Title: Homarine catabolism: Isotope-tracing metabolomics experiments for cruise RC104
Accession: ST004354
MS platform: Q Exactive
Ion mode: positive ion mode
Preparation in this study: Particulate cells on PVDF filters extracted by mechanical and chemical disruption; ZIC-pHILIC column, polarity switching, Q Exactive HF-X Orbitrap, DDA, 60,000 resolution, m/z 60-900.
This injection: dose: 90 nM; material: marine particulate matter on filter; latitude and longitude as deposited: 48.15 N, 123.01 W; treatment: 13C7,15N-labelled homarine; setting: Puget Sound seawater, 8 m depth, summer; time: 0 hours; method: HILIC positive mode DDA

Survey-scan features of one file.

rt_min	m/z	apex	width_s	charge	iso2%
10.34	658.0658	3.4e4	37	-	-
10.34	95.0493	3.4e4	10	-	-
10.34	155.9808	3.3e4	18	-	-
10.34	662.0597	3.1e4	22	-	-
10.34	82.0531	1.6e4	9	-	-
10.34	579.5580	1.5e4	23	-	-
10.34	88.0398	1.5e4	18	-	-
10.34	234.0406	1.2e4	10	-	-
10.37	723.0512	4.8e4	59	-	-
10.37	178.1225	2.6e4	28	-	-
10.37	90.0611	2.1e4	39	-	-
10.37	449.0483	2.0e4	22	-	-
10.37	172.1523	1.4e4	5	-	-
10.39	209.9804	4.2e4	59	-	-
10.39	558.0504	3.3e4	12	-	-
10.39	84.0579	2.9e4	50	-	-
10.39	206.1385	1.9e4	15	-	-
10.39	80.0500	1.7e4	13	-	-
10.39	823.0661	1.7e4	30	-	-
10.39	73.0847	1.3e4	14	-	-
10.39	548.0653	1.2e4	18	-	-
10.39	580.5557	9.8e3	10	-	-
10.40	101.0713	3.0e4	17	-	-
10.40	226.1912	2.3e4	18	-	-
10.40	128.6873	2.2e4	13	-	-
10.40	874.5713	2.0e4	25	-	-
10.40	185.1283	1.8e4	16	-	-
10.40	664.0565	1.8e4	30	-	-
10.40	203.0431	1.5e4	12	-	-
10.43	553.5568	4.3e4	19	-	-
10.43	310.5496	2.5e4	34	-	-
10.43	236.9864	2.4e4	55	-	-
10.43	741.0973	1.5e4	47	-	-
10.43	220.1330	1.2e4	48	-	-
10.43	202.0034	1.2e4	18	-	-
10.43	117.0660	1.1e4	34	-	-
10.43	577.5598	9.6e3	7	-	-
10.45	549.0642	4.2e4	31	-	-
10.45	357.2855	3.1e4	16	-	-
10.45	105.0904	3.0e4	42	-	-
10.45	555.5541	2.5e4	24	-	-
10.45	711.5679	2.5e4	15	-	-
10.45	141.0666	2.3e4	23	-	-
10.45	716.5602	2.1e4	14	-	-
10.45	158.1175	2.0e4	20	-	-
10.45	443.0576	2.0e4	26	-	-
10.45	213.0944	1.3e4	13	-	-
10.45	73.0347	1.1e4	21	-	-
10.45	218.9635	1.0e4	32	-	-
10.47	609.0567	5.0e4	34	-	-
10.47	88.0641	4.7e4	58	-	-
10.47	604.0642	3.9e4	33	-	-
10.47	660.0622	3.3e4	25	-	-
10.47	364.5514	2.4e4	26	-	-
10.47	232.0436	2.4e4	49	-	-
10.47	222.1156	1.9e4	19	-	-
10.47	725.0483	1.9e4	15	-	-
10.47	215.0884	1.7e4	14	-	-
10.47	242.2224	1.6e4	10	-	-
10.47	472.5549	1.6e4	14	-	-
10.47	314.5439	1.4e4	8	-	-
10.47	165.1466	1.3e4	10	-	-
10.47	211.9778	1.1e4	8	-	-
10.50	608.0584	4.8e4	31	-	-
10.50	337.0510	4.7e4	28	-	-
10.50	417.5545	4.4e4	19	-	-
10.50	714.5631	2.9e4	36	-	-
10.50	495.0624	2.6e4	35	-	-
10.50	363.5527	1.8e4	14	-	-
10.50	611.0533	1.6e4	30	-	-
10.50	599.0207	1.6e4	44	-	-
10.50	360.5066	1.5e4	22	-	-
10.50	194.0700	1.4e4	5	-	-
10.52	713.5648	3.0e4	38	-	-
10.52	366.5484	2.8e4	37	-	-
10.52	313.5453	2.5e4	42	-	-
10.52	392.0511	2.3e4	19	-	-
10.52	722.0153	1.9e4	77	-	-
10.52	760.0271	1.8e4	26	1	67
10.52	151.1310	1.7e4	79	-	-
10.52	359.5081	1.5e4	49	-	-
10.54	419.5515	4.5e4	37	-	-
10.54	311.5481	4.1e4	37	-	-
10.54	365.5499	3.2e4	28	-	-
10.54	71.0377	2.7e4	55	-	-
10.54	416.5558	2.3e4	18	-	-
10.54	157.1699	1.5e4	23	-	-
10.54	817.0748	1.5e4	41	-	-
10.56	344.0409	4.7e4	41	-	-
10.56	420.5499	4.3e4	31	-	-
10.56	503.0505	3.9e4	27	-	-
10.56	341.0450	3.4e4	38	-	-
10.56	603.0654	3.4e4	31	-	-
10.56	819.0715	2.5e4	34	-	-
10.56	878.0663	2.4e4	42	-	-
10.56	610.0553	2.4e4	16	-	-
10.56	184.9841	1.9e4	56	-	-
10.56	743.0944	1.5e4	32	-	-
10.56	175.1229	1.3e4	23	-	-
10.56	130.9802	1.2e4	12	-	-
10.56	452.0444	1.1e4	29	-	-
10.56	135.1015	1.0e4	13	-	-
10.56	175.1076	9.6e3	13	-	-
10.58	312.5467	4.1e4	38	-	-
10.58	870.0787	3.8e4	30	-	-
10.58	421.5486	2.4e4	12	-	-
10.58	105.0450	2.3e4	151	-	-
10.58	715.5618	2.3e4	37	-	-
10.58	821.0696	2.1e4	23	-	-
10.58	232.2017	1.7e4	20	-	-
10.58	871.5759	1.1e4	13	-	-
10.58	104.0372	1.1e4	43	-	-
10.60	389.0559	4.6e4	38	-	-
10.60	557.0523	4.2e4	40	-	-
10.60	93.0551	2.1e4	13	-	-
10.60	397.0442	1.8e4	33	-	-
10.60	85.0289	1.4e4	13	-	-
10.62	185.9804	4.9e4	63	-	-
10.62	151.0422	2.4e4	19	-	-
10.62	368.4954	1.8e4	11	-	-
10.62	873.5727	1.7e4	26	-	-
10.62	366.4983	1.7e4	13	-	-
10.62	367.5470	1.6e4	28	-	-
10.62	875.5707	1.4e4	32	-	-
10.62	602.0167	1.4e4	17	-	-
10.62	112.0759	1.3e4	56	-	-
10.62	473.5536	1.3e4	19	-	-
10.62	745.0917	9.1e3	9	-	-
10.64	98.0604	4.9e4	32	-	-
10.64	300.1649	2.7e4	17	-	-
10.64	289.0407	2.6e4	49	-	-
10.64	97.0288	1.7e4	22	-	-
10.64	238.9836	1.5e4	55	-	-
10.64	226.1588	1.5e4	126	-	-
10.64	163.0600	1.3e4	16	-	-
10.64	162.1276	1.3e4	182	-	-
10.64	88.1126	1.1e4	22	-	-
10.64	722.0513	1.1e4	35	-	-
10.64	525.5571	1.0e4	9	-	-
10.64	125.1073	8.8e3	5	-	-
10.67	221.9570	4.9e4	67	-	-
10.67	554.5552	2.6e4	30	-	-
10.67	708.0719	2.4e4	36	-	-
10.67	273.1370	1.9e4	20	-	-
10.67	186.9644	1.6e4	42	-	-
10.67	246.1333	1.1e4	21	-	-
10.67	295.9272	1.1e4	10	-	-
10.67	580.5578	1.0e4	8	-	-
10.69	169.0276	3.3e4	42	-	-
10.69	234.9893	2.0e4	38	-	-
10.69	188.1279	1.1e4	21	-	-
10.71	329.1339	3.9e4	31	-	-
10.71	394.0480	1.5e4	28	-	-
10.71	180.0728	1.2e4	12	-	-
10.71	195.0066	1.1e4	27	-	-
10.73	115.5573	2.5e4	35	-	-
10.73	174.0039	1.1e4	42	-	-
10.73	358.5096	8.5e3	25	-	-
10.75	148.1119	2.1e4	114	-	-
10.75	165.1466	9.1e3	19	-	-
10.75	759.0287	8.5e3	9	-	-
10.75	129.1023	8.3e3	37	-	-
10.75	256.2632	7.8e3	14	-	-
10.78	124.0064	1.5e4	44	-	-
10.78	133.0633	1.3e4	37	-	-
10.80	202.1072	1.7e4	32	-	-
10.83	195.0129	3.4e4	77	-	-
10.83	182.9703	3.0e4	53	-	-
10.83	166.0531	2.5e4	44	-	-
10.83	601.0180	1.7e4	11	-	-
10.83	343.0052	1.4e4	45	-	-
10.83	212.0201	1.4e4	44	-	-
10.83	116.1072	1.2e4	64	-	-
10.83	664.0569	1.1e4	18	-	-
10.85	171.9943	2.4e4	50	-	-
10.85	115.0602	1.8e4	69	-	-
10.85	208.9840	1.6e4	52	-	-
10.85	214.0643	1.6e4	54	-	-
10.85	187.9841	1.4e4	63	-	-
10.85	252.0863	1.3e4	15	-	-
10.85	126.0374	9.1e3	10	-	-
10.85	217.1068	8.9e3	33	-	-
10.87	168.9539	4.9e4	77	-	-
10.87	234.1334	1.1e4	16	-	-
10.87	197.9637	8.8e3	8	-	-
10.87	608.0082	8.0e3	12	-	-
10.89	199.0073	1.4e4	43	-	-
10.89	739.1000	1.0e4	12	-	-
10.89	140.0106	8.3e3	8	-	-
10.91	86.0844	3.1e4	64	-	-
10.91	130.0863	2.6e4	32	-	-
10.91	301.9856	1.6e4	25	-	-
10.91	367.4968	1.5e4	56	-	-
10.91	366.4983	1.1e4	17	-	-
10.91	74.5311	9.9e3	6	-	-
10.91	360.5067	9.6e3	12	-	-
10.94	184.9673	3.2e4	45	-	-
10.94	189.1232	2.9e4	19	-	-
10.94	201.1232	1.5e4	22	-	-
10.94	168.0961	1.4e4	33	-	-
10.94	141.0663	1.1e4	12	-	-
10.96	165.9605	1.9e4	59	-	-
10.96	104.0741	1.1e4	13	-	-
10.96	97.0400	9.0e3	13	-	-
10.98	95.0495	2.7e4	13	-	-
10.98	167.0927	2.6e4	23	-	-
10.98	98.9845	2.5e4	32	-	-
10.98	147.0763	2.1e4	31	-	-
10.98	186.9711	2.0e4	62	-	-
10.98	223.9541	1.6e4	53	-	-
10.98	213.9811	1.6e4	53	-	-
10.98	348.1477	1.6e4	27	-	-
10.98	245.0953	1.3e4	50	-	-
10.98	160.0733	1.1e4	9	-	-
10.98	125.1074	1.0e4	12	-	-
10.98	140.9970	9.3e3	13	-	-
10.98	209.0518	9.3e3	5	-	-
10.98	197.0036	7.9e3	8	-	-
11.00	200.0012	1.4e4	60	-	-
11.00	173.0920	1.2e4	20	-	-
11.02	101.1077	5.0e4	58	-	-
11.02	175.1076	2.5e4	14	-	-
11.02	275.1346	8.7e3	21	-	-
11.02	296.8816	8.6e3	12	-	-
11.05	136.0215	1.5e4	53	-	-
11.05	259.1286	1.0e4	12	-	-
11.05	135.1015	8.6e3	17	-	-
11.07	253.1410	2.2e4	13	-	-
11.07	133.9680	1.5e4	50	-	-
11.09	153.9838	4.5e4	70	-	-
11.09	168.0897	2.7e4	32	-	-
11.09	176.9915	2.3e4	52	-	-
11.09	278.1403	1.8e4	14	-	-
11.09	146.0810	1.6e4	31	-	-
11.11	200.0434	3.9e4	53	-	-
11.11	160.0967	2.1e4	16	-	-
11.11	174.0105	1.9e4	56	-	-
11.11	345.0023	1.0e4	40	-	-
11.13	244.2018	3.3e4	12	-	-
11.13	202.0406	1.8e4	41	-	-
11.15	199.0138	4.0e4	53	-	-
11.15	263.9322	1.5e4	41	-	-
11.15	214.0171	1.1e4	39	-	-
11.15	192.0865	1.1e4	26	-	-
11.15	117.9906	1.1e4	27	-	-
11.15	101.0349	7.1e3	12	-	-
11.17	185.9871	2.1e4	51	-	-
11.17	215.0889	1.8e4	67	-	-
11.17	181.1083	1.5e4	29	-	-
11.17	89.0602	7.8e3	17	-	-
11.20	161.0919	5.0e4	23	-	-
11.20	161.0630	1.6e4	19	-	-
11.20	175.1440	1.3e4	21	-	-
11.20	157.1335	1.1e4	7	-	-
11.20	99.0556	9.4e3	45	-	-
11.20	95.0859	7.6e3	10	-	-
11.22	291.9328	3.9e4	27	-	-
11.22	218.1385	3.0e4	23	-	-
11.22	95.0495	2.8e4	7	-	-
11.22	200.9621	2.7e4	44	-	-
11.22	115.0589	2.4e4	20	-	-
11.22	250.1283	2.2e4	32	-	-
11.22	295.9272	1.7e4	32	-	-
11.22	128.0707	1.4e4	52	-	-
11.22	175.1228	1.0e4	23	-	-
11.24	191.1025	3.5e4	24	-	-
11.24	198.9649	3.3e4	50	-	-
11.24	117.9546	3.1e4	43	-	-
11.24	303.9030	1.9e4	35	-	-
11.24	99.9802	1.8e4	45	-	-
11.24	188.9682	1.2e4	50	-	-
11.24	99.0445	1.2e4	20	-	-
11.24	134.0964	8.6e3	13	-	-
11.24	107.0606	6.5e3	8	-	-
11.27	180.0731	3.1e4	21	-	-
11.27	290.9298	2.5e4	28	-	-
11.27	315.8796	1.5e4	33	-	-
11.27	160.9768	1.2e4	57	-	-
11.27	279.9498	1.2e4	11	-	-
11.27	157.9385	1.0e4	10	-	-
11.27	234.9290	8.9e3	10	-	-
11.27	311.8854	7.0e3	8	-	-
11.29	385.8489	1.7e4	15	-	-
11.29	277.9059	1.5e4	20	-	-
11.29	246.1101	1.4e4	20	-	-
11.29	303.9096	1.1e4	23	-	-
11.29	354.0885	1.0e4	10	-	-
11.29	75.0940	8.9e3	8	-	-
11.29	166.0734	7.7e3	7	-	-
11.31	265.9292	2.5e4	33	-	-
11.31	175.0712	2.1e4	23	-	-
11.31	203.1389	1.9e4	26	-	-
11.31	305.9066	1.7e4	12	-	-
11.31	387.8462	1.3e4	13	-	-
11.31	254.9007	1.2e4	20	-	-
11.31	299.9087	1.2e4	35	-	-
11.31	189.0274	9.4e3	5	-	-
11.31	129.1022	8.7e3	7	-	-
11.31	135.1016	6.8e3	10	-	-
11.34	293.9300	3.9e4	39	-	-
11.34	252.9035	2.8e4	21	-	-
11.34	301.9059	2.8e4	30	-	-
11.34	145.0009	2.5e4	17	-	-
11.34	277.9526	2.0e4	25	-	-
11.34	250.9064	1.9e4	29	-	-
11.34	267.9265	1.7e4	12	-	-
11.34	383.8518	1.6e4	17	-	-
11.34	313.8825	1.6e4	29	-	-
11.34	146.1368	1.5e4	21	-	-
11.34	279.9031	1.3e4	21	-	-
11.34	236.9261	1.0e4	21	-	-
11.34	317.8769	9.3e3	26	-	-
11.36	259.9866	3.9e4	13	-	-
11.36	294.8847	2.3e4	15	-	-
11.36	275.9554	1.7e4	47	-	-
11.36	292.8875	1.6e4	27	-	-
11.36	401.8265	1.1e4	15	-	-
11.36	310.8621	1.1e4	12	-	-
11.36	290.2686	1.0e4	5	-	-
11.36	262.9499	9.5e3	16	-	-
11.36	316.0559	9.4e3	7	-	-
11.36	80.9484	9.0e3	7	-	-
11.36	162.0148	8.8e3	19	-	-
11.36	273.9667	8.3e3	12	-	-
11.36	163.0116	8.2e3	7	-	-
11.38	257.9894	3.5e4	21	1	-
11.38	242.0205	2.8e4	9	-	-
11.38	216.9629	2.5e4	11	-	-
11.38	242.9867	1.8e4	17	-	-
11.38	218.9601	1.8e4	24	-	-
11.38	232.9405	1.7e4	19	-	-
11.38	234.9376	1.6e4	10	-	-
11.38	296.0463	1.5e4	12	-	-
11.38	261.9838	1.3e4	17	-	-
11.38	269.1051	1.2e4	15	-	-
11.38	241.0240	1.1e4	8	-	-
11.38	234.9734	8.5e3	8	-	-
11.40	214.9743	5.0e4	12	-	-
11.40	220.1178	3.6e4	25	-	-
11.40	95.0495	3.0e4	16	-	-
11.40	216.9716	2.2e4	8	-	-
11.40	286.9763	1.8e4	13	-	-
11.40	288.9735	1.7e4	8	-	-
11.40	202.9915	1.6e4	7	-	-
11.40	139.9723	1.6e4	5	-	-
11.40	217.0074	1.4e4	5	-	-
11.40	244.9838	1.3e4	12	-	-
11.40	144.1018	1.2e4	17	-	-
11.40	104.0372	1.1e4	9	-	-
11.40	189.0869	1.1e4	13	-	-
11.40	242.1150	1.0e4	8	-	-
11.40	91.0888	8.1e3	21	-	-
11.42	153.0900	4.3e4	9	-	-
11.42	117.1137	3.2e4	7	-	-
11.42	155.0871	1.6e4	7	-	-
11.44	133.0738	2.0e4	12	-	-
11.44	165.0508	1.5e4	17	-	-
11.44	235.1038	1.2e4	13	-	-
11.44	184.1807	7.3e3	6	-	-
11.44	114.0664	7.1e3	9	-	-
11.47	194.0774	4.3e4	16	-	-
11.47	321.1057	2.2e4	11	-	-
11.47	158.1651	1.9e4	115	-	-
11.47	91.5428	1.3e4	19	-	-
11.47	162.9844	1.2e4	30	-	-
11.47	141.1385	9.3e3	16	-	-
11.47	350.0166	8.8e3	26	-	-
11.47	240.1422	8.4e3	50	-	-
11.47	160.0734	8.2e3	12	-	-
11.47	184.0734	6.7e3	12	-	-
11.49	102.0222	4.9e4	186	-	-
11.49	73.0654	4.8e4	30	-	-
11.49	210.0510	4.0e4	21	-	-
11.49	89.1078	2.9e4	178	-	-
11.49	147.0758	2.9e4	8	-	-
11.49	301.9860	2.5e4	15	-	-
11.49	438.9975	1.9e4	40	-	-
11.49	113.0712	1.4e4	23	-	-
11.49	252.0678	1.2e4	9	-	-
11.49	142.1226	1.1e4	20	-	-
11.49	123.0656	1.1e4	71	-	-
11.49	232.0419	1.1e4	5	-	-
11.49	230.0175	1.1e4	16	-	-
11.49	392.2872	9.7e3	55	-	-
11.49	89.0602	9.6e3	29	-	-
11.49	134.0964	7.7e3	11	-	-
11.49	230.0896	7.5e3	13	-	-
11.49	498.9142	7.0e3	13	-	-
11.51	83.0151	5.0e4	61	-	-
11.51	156.9905	3.8e4	135	-	-
11.51	132.0655	2.3e4	20	-	-
11.51	303.1183	2.2e4	19	-	-
11.51	134.0811	1.7e4	21	-	-
11.51	502.9143	1.5e4	12	-	-
11.51	99.0407	1.4e4	13	-	-
11.51	184.0454	1.4e4	12	-	-
11.51	219.1337	1.1e4	16	-	-
11.51	189.0178	9.8e3	13	-	-
11.51	261.0055	9.3e3	8	-	-
11.51	346.9875	8.9e3	20	-	-
